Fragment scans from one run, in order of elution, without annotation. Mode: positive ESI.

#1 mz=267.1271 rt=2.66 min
# m/z|abundance
265.1421|85
250.1166|251
249.1125|1000
237.1183|30
231.1019|70
221.1190|50
219.1013|68
207.0979|29
206.0979|33
204.0795|48
189.0896|45
188.0740|38
188.0489|29
187.0733|98
181.0833|30
173.0630|29
171.0493|39
159.0807|36
158.0721|34
157.0625|34
145.0629|33
144.0567|57
141.0695|68
132.0552|34
129.0693|100
128.0626|88
116.0635|89
115.0531|170

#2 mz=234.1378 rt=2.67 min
# m/z|abundance
232.1417|50
218.1098|155
217.1065|1000
217.0701|55
215.0391|66
199.0996|168
197.1199|58
189.0882|92
183.0793|50
179.1079|47
177.0978|50
174.0874|163
173.1174|50
173.0822|378
169.1305|58
168.1133|63
162.0518|50
158.0627|66
156.0794|71
155.0684|105
129.0526|52
128.0623|73
116.0606|66
111.0459|147
105.0699|55

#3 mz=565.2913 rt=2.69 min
# m/z|abundance
563.1346|1000
539.8907|510
516.4390|471
503.8882|490
499.9241|431
492.9076|510
470.9554|549
455.2286|431
432.2302|431
427.6913|549
357.0645|529
349.0814|451
327.1317|490
311.1538|471
280.0020|412
266.1909|412
265.1474|431
265.0924|412
264.9856|608
237.0718|412
233.9902|412
222.1050|412
207.0954|431
193.0843|412
190.0992|510
181.0968|412
181.0490|628
161.0865|431

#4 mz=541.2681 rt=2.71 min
# m/z|abundance
541.2632|1000
536.2565|57
499.0041|50
498.4896|119
487.0762|81
480.4732|55
360.1667|55
347.1635|48
345.1143|48
343.1043|95
336.0628|50
325.2019|52
323.1059|52
321.9348|48
279.0925|50
267.1576|60
260.0858|50
245.1972|48
219.0984|83
200.0644|67
187.0631|60
185.0588|48
182.0497|48
181.0472|281
141.0994|50
137.0577|93
123.0399|52
119.0481|60

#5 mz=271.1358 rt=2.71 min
# m/z|abundance
269.1386|715
265.1408|470
264.1285|429
263.0891|408
253.1417|715
251.2378|408
251.0797|919
249.1143|490
239.1333|429
237.1054|612
237.0595|490
235.1778|408
233.0702|756
229.2121|429
227.1059|531
206.9419|429
205.0971|592
189.0422|612
187.0631|490
183.0777|408
174.0682|1000
152.0545|490
147.0390|408
144.0815|388
143.0714|408
142.0957|408
139.0526|592
115.0838|429

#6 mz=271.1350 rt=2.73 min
# m/z|abundance
271.1312|1000
269.1691|63
269.1479|71
253.1443|53
251.1274|40
251.0842|53
243.1282|40
239.1272|80
237.1728|38
235.1014|42
233.0686|66
232.0932|50
229.2108|51
224.0945|38
220.1064|42
207.0497|60
189.0436|55
166.0906|38
163.0294|60
161.0665|40
158.9573|42
154.0690|42
153.0712|60
145.0147|48
141.0903|40
119.0004|43
118.0523|42
117.0651|38

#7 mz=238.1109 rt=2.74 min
# m/z|abundance
236.1726|131
221.1282|131
219.1021|344
209.1154|125
203.1045|119
201.0850|100
193.1064|325
192.1027|369
189.0912|119
188.0679|137
181.1181|162
181.0806|137
168.1029|131
163.0751|256
160.0460|119
152.9679|119
150.0460|119
131.0842|175
125.0971|119
124.1184|131
120.0820|1000
115.0518|162
114.1303|131
109.0710|150
103.0552|231

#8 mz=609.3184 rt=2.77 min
# m/z|abundance
609.3111|1000
597.3112|87
595.6069|81
558.9731|74
527.7089|71
482.2833|71
476.1944|74
462.8358|81
374.1046|74
369.2075|81
367.1349|78
365.1340|87
340.1900|71
335.0866|78
311.1465|71
307.1458|100
304.0628|107
303.0550|120
276.1065|68
268.0428|81
267.1535|68
267.1243|78
265.0986|107
247.0560|84
186.1288|74
181.0484|81
158.9036|74
127.0907|68

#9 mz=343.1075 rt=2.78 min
# m/z|abundance
343.1024|49
326.0924|23
325.0916|157
213.1591|36
202.1055|20
199.0603|93
185.1648|56
182.0526|134
181.0495|1000
163.0755|70
155.0707|37
153.0544|26
145.0511|31
140.0469|31
138.0293|21
127.0384|28
125.0258|27
108.0199|28
97.0274|22

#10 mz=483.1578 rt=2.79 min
# m/z|abundance
481.3277|38
481.2530|56
479.7631|37
415.1940|40
404.1923|41
344.1042|101
343.1004|105
325.0918|125
309.0670|41
283.0827|95
265.1117|37
252.1293|40
249.0765|60
241.0681|75
232.0670|44
231.0657|203
226.0840|38
223.0629|37
207.0651|67
203.0647|79
199.0633|84
183.0539|151
183.0335|61
182.0525|174
181.0499|1000
153.0531|99
123.0421|37
114.1132|37

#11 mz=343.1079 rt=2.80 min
# m/z|abundance
343.1030|77
341.1875|23
326.0909|24
325.0901|167
322.6522|25
283.0790|64
270.0517|26
269.0855|22
260.0634|23
199.0587|122
183.0569|46
182.0533|126
181.0500|1000
167.0709|32
163.0749|102
156.0719|51
155.0692|94
145.0490|46
140.0485|36
127.0379|32
123.0451|23
123.0091|23
110.9750|23
110.0374|37
109.0285|57
106.0381|23
105.0319|47
97.0283|24

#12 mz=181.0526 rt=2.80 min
# m/z|abundance
181.0492|1000
171.0628|181
165.0903|57
161.0537|44
153.0500|135
151.0608|52
146.9908|52
138.9870|62
128.0541|54
123.0093|54
111.0378|57
110.0366|52
108.9942|60
108.0208|49
97.9657|86
97.0705|62

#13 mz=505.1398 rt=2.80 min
# m/z|abundance
505.1326|1000
503.2545|58
493.5079|70
441.1124|67
425.1335|67
410.0894|70
382.1188|61
294.0636|70
283.1580|125
280.1687|61
273.0265|58
266.1292|61
235.0283|58
220.0298|87
217.1287|58
210.1691|61
209.1519|140
192.1550|64
191.1385|58
182.0553|61
181.0475|96
166.0984|61
162.0628|67
137.0955|67
133.0858|137
131.0547|55
117.0307|55
103.0560|64

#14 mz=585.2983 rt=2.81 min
# m/z|abundance
550.2787|423
539.9600|385
504.2541|443
475.2190|385
466.0538|423
453.1397|404
447.7513|404
416.1832|500
388.0998|385
353.9830|404
332.1526|365
324.1503|481
301.2426|481
293.1489|1000
292.1507|404
283.1446|846
266.1389|365
263.0956|365
256.9596|385
241.0340|404
239.0934|385
234.1544|461
233.1302|385
182.9878|365
152.0423|385
151.0408|423
147.0438|385
104.1082|385

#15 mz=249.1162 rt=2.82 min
# m/z|abundance
247.0929|377
233.0807|453
231.1006|462
221.0453|226
219.1078|274
216.0764|576
204.0741|359
199.0729|349
189.0913|774
187.0759|990
171.0810|292
170.0723|245
161.0970|349
159.0803|1000
155.0614|359
143.0428|217
142.0767|226
141.0693|632
131.0883|349
129.0697|406
128.0595|651
127.0571|274
123.0817|217
119.0893|245
116.0628|680
115.0532|708
105.0678|226
105.0332|453

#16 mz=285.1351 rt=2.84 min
# m/z|abundance
283.1552|1000
267.1776|333
265.1390|611
264.0993|305
249.1322|319
245.9697|333
240.1334|278
235.1348|305
229.2095|278
209.1878|278
201.1205|305
183.0983|458
173.1575|305
167.0990|278
159.1242|333
159.0795|305
137.1344|305
136.1212|278
125.0993|375
123.1170|305
123.0773|292
119.0285|264
109.1000|264
103.0746|583
101.0615|278
99.0441|375
97.1018|278
91.0552|305

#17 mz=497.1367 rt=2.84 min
# m/z|abundance
460.1876|55
437.2622|52
436.6513|59
346.1268|59
344.1086|143
343.0999|416
325.0938|184
303.0798|75
293.1367|57
272.1105|52
262.1578|59
239.0909|57
199.0600|202
195.0817|55
182.0533|114
181.0498|1000
171.0677|93
169.0553|61
154.0565|77
153.0542|198
140.0490|111
139.0455|55
138.0309|59
132.1036|61
130.0641|52
119.0892|52
110.0374|52
109.0294|50

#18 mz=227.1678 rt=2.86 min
# m/z|abundance
227.1650|138
225.1111|295
209.1526|1000
192.1494|134
191.1406|276
181.9518|112
174.1337|142
173.1314|388
169.1219|138
167.1438|202
163.9430|168
163.1484|108
151.1114|731
151.0774|149
149.1335|250
139.1145|142
133.1009|131
127.1122|328
127.0715|123
125.0570|131
123.0810|362
121.1053|138
114.9878|116
111.0807|108
109.1002|724
105.0711|265
100.0458|101
99.0797|146

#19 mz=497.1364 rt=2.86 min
# m/z|abundance
495.1870|71
424.1951|37
347.1040|39
344.1050|60
343.1029|159
337.1062|62
327.8654|42
325.0939|62
297.1535|84
295.0815|54
282.1551|37
275.0899|41
267.1578|54
219.0458|37
215.0594|45
199.0600|195
183.0537|81
182.0546|112
181.0497|1000
167.0687|62
155.0711|67
153.0552|119
151.0377|70
143.0880|39
140.0467|81
137.0553|37
110.0336|50
108.0187|37

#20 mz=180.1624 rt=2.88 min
# m/z|abundance
175.0626|119
170.1013|49
164.1399|92
163.1328|1000
163.0271|218
157.0547|88
155.0725|67
154.0752|396
154.0344|47
153.0691|56
149.0473|47
145.0165|115
141.0634|85
134.9732|52
131.0364|94
128.0603|162
126.0425|193
125.0370|52
119.0524|54
119.0019|43
115.0091|58
113.0285|90
110.0588|74
108.0747|45
107.0695|833
104.0300|49
102.0979|47
101.0962|130

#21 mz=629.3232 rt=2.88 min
# m/z|abundance
629.3154|1000
578.5976|37
547.2093|32
471.3391|35
445.1382|37
406.1651|35
402.2280|32
379.1513|39
313.0924|35
305.0605|31
303.1017|40
280.0717|37
267.1582|32
248.1009|47
243.0227|31
239.1209|37
219.0958|39
219.0105|32
210.0652|34
193.1180|37
191.0789|35
181.0484|60
168.0771|31
167.0734|37
153.1154|31
134.0002|34
129.0639|34
126.1042|37

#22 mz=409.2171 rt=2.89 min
# m/z|abundance
407.2066|115
389.1618|54
363.2058|122
331.6888|59
331.1387|56
268.9843|56
265.0966|269
256.1092|54
248.0868|149
247.0840|1000
243.1312|54
241.1914|47
235.0831|54
233.1605|59
219.0900|79
213.1075|56
211.0879|50
209.1154|50
195.1151|54
191.1119|81
185.1165|244
147.0303|81
133.0881|47
131.0372|59
129.0707|59
129.0217|122
113.0261|95
111.0110|93

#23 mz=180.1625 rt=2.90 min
# m/z|abundance
175.0625|144
169.0934|53
164.1355|251
163.1324|1000
163.0321|68
161.0613|51
160.0862|47
157.0526|70
154.0755|471
153.0686|49
147.0354|68
145.0169|120
141.0619|49
141.0217|47
132.0603|47
131.0370|59
128.0569|97
127.0055|53
126.0450|102
121.1024|74
119.0543|199
119.0003|42
110.0522|99
108.0807|44
107.0700|641
103.1044|44
101.0955|70
89.0550|53

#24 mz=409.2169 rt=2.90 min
# m/z|abundance
409.2180|91
363.2057|146
357.1357|97
307.0814|74
292.1505|81
266.1059|71
265.0927|346
249.1169|78
248.0875|172
247.0848|1000
219.0962|81
217.0533|81
202.0914|91
193.1290|81
193.0753|149
191.1064|74
185.1134|117
181.0431|81
175.0619|87
167.0581|84
149.0466|168
147.0301|74
136.0725|78
131.0377|120
129.0227|172
126.0997|81
113.0284|252
93.0658|81

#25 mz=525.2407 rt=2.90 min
# m/z|abundance
490.8657|112
488.0067|91
437.9070|105
411.1783|94
387.1876|91
365.1375|122
346.1676|195
345.1688|171
343.1060|118
328.1641|233
327.1603|923
322.1523|101
304.1271|164
295.1313|303
221.1167|125
203.1081|105
199.0625|125
181.0507|143
163.0758|328
155.0640|98
153.0564|94
137.0594|1000
133.0645|118
132.0580|105
131.0500|129
129.0684|84
103.0549|87
94.0438|98

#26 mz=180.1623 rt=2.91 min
# m/z|abundance
165.1372|45
164.1385|145
164.0454|50
163.1329|1000
163.0266|86
162.9819|71
162.0641|107
161.0570|223
160.0891|59
157.9777|64
154.0753|268
153.0642|62
149.0637|52
147.0430|259
146.0341|67
145.0159|36
136.0586|52
128.0606|40
126.0456|173
123.0067|45
119.0567|181
113.0369|59
111.0126|52
108.0727|88
107.0704|385
104.0250|57
101.0949|109

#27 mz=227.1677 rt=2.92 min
# m/z|abundance
227.1680|99
216.1278|78
210.1564|151
209.1530|699
192.1479|75
191.1436|292
173.1333|181
169.1194|172
167.1413|280
153.0904|75
152.1143|114
151.1121|578
149.1332|244
139.1193|75
137.0967|75
135.0814|145
133.1012|145
128.1138|126
127.1114|600
125.0960|464
123.0812|416
121.1024|108
119.0895|102
109.1014|1000
109.0638|81
99.0794|96
97.0665|84
95.0860|105

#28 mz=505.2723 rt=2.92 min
# m/z|abundance
487.9365|40
444.1866|43
373.2209|145
345.0920|45
267.1513|102
219.1017|51
212.1717|217
211.1692|1000
194.1615|40
193.1599|215
175.1460|41
160.1214|41
153.1301|40
151.1341|51
151.1110|56
151.0363|72
141.0926|41
137.0934|68
135.1172|158
123.1170|40
123.0783|43
121.1024|41
114.0941|40
110.1053|56
109.1015|156
105.0739|45
96.0857|49
93.0688|75

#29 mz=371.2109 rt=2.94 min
# m/z|abundance
369.2235|135
369.1719|117
326.1433|85
215.0944|85
211.1655|92
210.1556|213
209.1538|1000
209.0837|96
196.1301|96
192.1464|85
191.1420|691
185.1149|121
177.0580|89
173.1309|121
169.0450|131
151.0265|92
149.1287|145
145.0495|238
138.1005|92
137.0969|354
133.1016|454
122.0734|131
121.0995|174
121.0652|89
120.0821|110
109.1021|110
107.0837|145
105.0722|131

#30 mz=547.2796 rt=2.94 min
# m/z|abundance
545.2606|101
461.1478|77
459.2201|71
419.1798|68
419.1368|83
376.2148|74
321.1432|71
305.1330|68
287.1176|110
286.1318|236
285.1317|1000
282.1450|71
269.1049|74
267.1570|120
257.0773|77
245.0597|114
241.1358|74
232.1870|68
231.0795|104
229.0923|64
209.1534|74
191.0981|77
185.1104|114
163.1317|77
137.1042|74
133.1041|68
123.0817|77
120.0785|104

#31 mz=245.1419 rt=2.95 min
# m/z|abundance
245.1384|1000
237.0994|179
227.1276|405
219.0864|132
215.1234|101
211.0691|93
207.1296|109
201.0826|136
189.1108|444
185.1134|269
179.1077|97
175.0636|156
173.1381|89
173.1093|128
171.1027|401
169.0475|113
155.0897|93
153.0867|163
143.1061|148
141.0878|89
135.0817|125
125.0964|451
117.0658|113
107.0843|121
104.0672|89
97.1017|167
94.0735|89
93.0676|160

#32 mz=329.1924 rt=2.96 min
# m/z|abundance
319.1997|191
318.6968|427
318.1969|1000
312.1281|176
311.1277|713
309.1142|80
307.1765|140
296.6794|82
293.1191|105
291.0995|123
275.1096|96
265.1649|111
254.1453|142
243.1525|180
237.0908|147
232.1279|303
225.0923|89
221.1386|91
219.0789|96
210.1154|588
199.1257|212
188.1025|688
177.1114|581
166.0906|552
155.0977|211
144.0768|452
134.0869|123
133.0857|559

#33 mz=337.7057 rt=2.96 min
# m/z|abundance
330.1885|58
329.6893|300
329.1867|1000
327.7117|45
327.2087|77
321.1284|37
318.6949|138
318.1960|206
307.1659|63
285.1585|59
276.1527|48
265.1621|36
254.1429|98
251.0773|48
233.0704|103
232.1286|155
210.1113|56
207.0549|82
196.0852|57
189.0422|71
188.1040|167
177.1115|130
166.0895|172
163.0277|64
145.0164|47
144.0736|45
133.0866|94
121.0302|37

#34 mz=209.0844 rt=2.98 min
# m/z|abundance
209.0812|946
194.0593|74
192.0739|83
191.0697|303
181.0850|111
178.0586|62
177.0544|1000
165.1311|48
163.0738|61
162.0340|54
159.0558|71
153.0555|89
150.0632|75
149.0594|216
148.0521|51
147.0424|57
145.0291|171
135.0840|55
134.0362|103
133.0261|55
131.0485|125
125.0948|60
121.0652|117
118.0408|56
107.0511|60
105.0347|51
103.0552|94
99.0481|47

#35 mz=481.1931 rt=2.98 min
# m/z|abundance
479.2347|144
475.8646|104
446.1034|107
445.1603|167
434.1715|144
433.1705|241
422.1684|144
421.1669|226
298.1130|185
297.1129|337
286.0993|100
285.1133|304
283.0963|144
277.0833|115
269.0918|100
265.0844|185
254.0896|133
237.0913|189
221.0651|182
219.0781|104
195.0734|152
194.0711|222
178.0779|137
161.0611|159
138.0610|137
137.0594|1000
137.0273|100
122.0377|230

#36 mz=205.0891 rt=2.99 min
# m/z|abundance
191.0666|265
190.0622|588
187.1129|135
186.1180|94
184.0920|90
181.0671|90
174.0595|212
173.0609|751
171.0245|90
165.1311|147
165.0876|94
161.0561|90
156.0594|98
155.0591|151
150.0045|86
145.0998|118
145.0652|1000
143.1141|90
130.0551|86
128.0585|114
128.0360|110
127.0526|86
117.0704|363
116.0596|114
115.0549|551
114.0516|98
101.0415|98
91.0495|98

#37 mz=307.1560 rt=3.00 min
# m/z|abundance
305.1330|900
291.1031|500
260.0899|625
257.0677|550
248.0914|525
247.1341|475
247.0873|1000
241.1049|625
235.0872|475
205.0812|950
202.0178|650
195.0651|500
191.1476|475
177.0183|725
173.0074|500
166.9911|500
165.0902|475
153.0957|550
137.0273|475
131.0865|550
124.9926|500
123.0442|475
121.0893|475
110.9753|575

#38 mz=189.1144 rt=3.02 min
# m/z|abundance
189.1126|316
173.1278|69
172.1010|127
171.1030|549
166.9862|44
159.0791|61
153.0908|108
151.1145|51
148.0460|47
147.0462|47
144.1125|66
143.1074|56
138.9846|49
135.0839|81
133.1042|47
131.0491|56
130.0483|56
126.0990|186
125.0968|1000
119.0871|54
112.0477|59
107.0865|186
101.0995|54
101.0346|51
97.1016|336
93.0715|49

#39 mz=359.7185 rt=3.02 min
# m/z|abundance
359.7142|147
352.2033|106
351.7008|377
351.2005|1000
349.7201|28
349.2229|147
348.7232|166
341.2124|39
340.7096|172
340.2097|446
307.1719|35
276.1573|46
265.1617|40
254.1437|56
251.0810|40
243.1546|39
234.0722|37
233.0699|45
232.1287|90
221.1361|36
210.1170|117
199.1253|28
196.0868|27
188.1020|73
177.1129|77
166.0899|123
144.0791|36
133.0851|157

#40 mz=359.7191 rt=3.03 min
# m/z|abundance
352.2018|90
351.7011|314
351.2013|1000
349.7218|56
349.2223|79
348.7232|166
341.2109|66
340.7095|189
340.2096|347
337.1718|26
329.1855|33
276.1549|53
254.1426|59
243.1511|30
233.0693|42
232.1281|72
221.1388|37
210.1152|96
199.1273|36
188.1036|93
177.1113|53
174.0706|24
166.0920|35
163.0754|47
144.0761|50
134.0858|26
133.0861|175
105.0337|27

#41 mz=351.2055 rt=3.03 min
# m/z|abundance
349.2078|97
348.7226|133
341.7165|67
341.2103|161
340.7101|620
340.2109|1000
329.1907|99
318.1964|85
307.1742|64
276.1562|111
265.1662|68
254.1427|258
243.1516|162
232.1301|315
222.1418|151
221.1371|239
217.1054|53
210.1158|183
199.1256|164
189.1118|52
188.1047|200
178.1174|99
177.1132|538
166.0901|336
155.0991|74
144.0767|156
134.0917|97
133.0857|380

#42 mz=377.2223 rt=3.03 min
# m/z|abundance
375.1839|40
356.1446|34
344.1104|32
248.1417|38
225.1374|31
209.9817|38
197.1310|32
190.1158|171
189.1124|978
185.1159|37
179.0708|46
172.1045|166
171.1016|1000
165.0929|31
161.1168|37
153.0846|29
153.0515|29
143.1070|51
129.0504|38
127.0751|43
125.0964|171
125.0593|44
107.0843|37
101.0616|29
99.0827|32
98.9818|29
97.1001|99
96.0916|35

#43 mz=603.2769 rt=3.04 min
# m/z|abundance
601.3308|44
543.8047|41
473.2568|43
472.2491|106
444.2602|56
433.1727|41
431.0859|27
416.1695|230
415.1622|1000
366.1035|27
325.1845|36
297.1894|46
263.0808|234
246.0788|49
245.0682|349
228.0610|41
227.0593|187
226.1161|63
218.0965|30
212.1065|39
209.0485|84
191.0405|70
171.0310|33
153.0564|26
153.0265|27
127.0863|63
116.0715|87
99.0788|26

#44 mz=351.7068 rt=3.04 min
# m/z|abundance
349.2227|173
349.1582|105
347.1709|135
341.7130|105
341.2117|245
340.7117|422
331.1750|110
329.1884|114
320.1430|105
307.1699|131
298.1734|105
285.1655|114
269.1410|118
254.1400|418
232.1274|629
217.0934|122
211.0967|177
210.1167|713
188.1037|1000
177.1107|165
175.0973|127
166.0892|460
165.0878|105
155.0995|122
146.0955|105
144.0763|367
133.0872|768

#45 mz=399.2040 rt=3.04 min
# m/z|abundance
397.2235|90
397.1235|110
396.1997|82
383.1653|102
371.1727|102
367.1732|82
340.1499|106
337.1534|90
260.0762|90
259.0576|82
239.1333|98
230.1286|90
230.0955|90
229.1026|110
229.0532|98
225.1165|86
212.0963|82
211.0947|1000
209.0752|94
201.0527|82
175.0559|90
159.0064|90
151.0413|86
149.0589|86
141.0876|94
139.0807|102
122.1022|86
115.0561|82

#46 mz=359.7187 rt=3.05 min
# m/z|abundance
359.7151|144
352.7074|100
352.2010|95
351.7028|337
351.2009|1000
349.2217|105
348.7203|290
341.2086|95
340.7099|202
340.2119|259
339.1679|73
324.2147|78
277.0904|90
276.1567|146
232.1315|217
221.1321|88
210.1165|302
196.0995|95
188.1062|115
186.0584|73
177.1112|100
163.0747|212
162.0707|76
161.0603|95
147.0449|93
144.0755|166
133.0867|144
124.0785|68

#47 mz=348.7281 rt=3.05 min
# m/z|abundance
341.7164|85
341.2158|210
340.7105|246
340.2092|1000
319.1066|162
310.0955|88
307.1825|85
243.1490|136
232.1279|92
222.1464|85
221.1362|312
217.0906|85
189.0835|85
188.1051|151
186.1199|202
185.1137|816
177.1106|173
175.0401|92
166.0889|180
155.0998|162
144.0774|224
142.0294|88
134.0831|118
133.0845|327
124.0830|81
117.9984|92
117.0930|110
102.0665|85

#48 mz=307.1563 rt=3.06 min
# m/z|abundance
305.1317|1000
289.1444|488
268.1080|488
265.1066|512
247.0843|463
219.0988|463
201.0879|732
193.1595|463
191.1064|537
164.0599|585
159.0766|537
151.1512|537
143.0833|585
141.0549|609
137.0949|488
131.9712|537
120.8816|512
110.9728|561

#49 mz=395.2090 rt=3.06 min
# m/z|abundance
395.2035|1000
393.2362|76
393.1891|78
392.2036|57
376.1418|48
375.1968|50
370.6794|53
370.1664|53
350.0255|48
332.1780|50
331.1764|82
310.9469|48
263.1326|53
237.1392|50
234.0874|50
215.1003|48
211.0924|55
195.1208|48
175.1032|55
139.1159|89
137.0973|50
131.0501|48
127.0795|57
123.0443|46
121.1055|53
119.0860|57
111.0432|46
105.0658|48

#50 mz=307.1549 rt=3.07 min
# m/z|abundance
307.1505|1000
305.1350|96
290.1729|55
289.1393|98
251.0408|57
247.0832|118
240.0720|52
229.1435|57
229.0923|64
215.0985|43
213.1628|55
193.0628|48
176.0701|57
167.0722|36
147.0438|59
133.0285|46
129.0753|50
125.0571|46
114.0942|46

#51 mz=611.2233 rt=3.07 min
# m/z|abundance
545.9592|66
465.1468|132
463.1207|130
450.1374|143
449.1452|105
432.1370|91
431.1380|138
413.1197|215
369.1076|107
365.2032|96
365.1394|99
325.1799|85
321.1597|91
306.0894|66
304.0925|151
303.0866|1000
302.0669|96
301.1218|80
301.0670|118
286.0462|121
249.1167|74
219.0325|69
196.0355|74
177.0562|88
153.0176|223
147.0651|118
145.0616|72
119.0828|66

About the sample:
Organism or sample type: Homo sapiens
Mass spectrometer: maXis
Study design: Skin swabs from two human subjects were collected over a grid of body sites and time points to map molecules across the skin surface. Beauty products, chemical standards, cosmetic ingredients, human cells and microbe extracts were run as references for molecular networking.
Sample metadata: material: skin swab
Data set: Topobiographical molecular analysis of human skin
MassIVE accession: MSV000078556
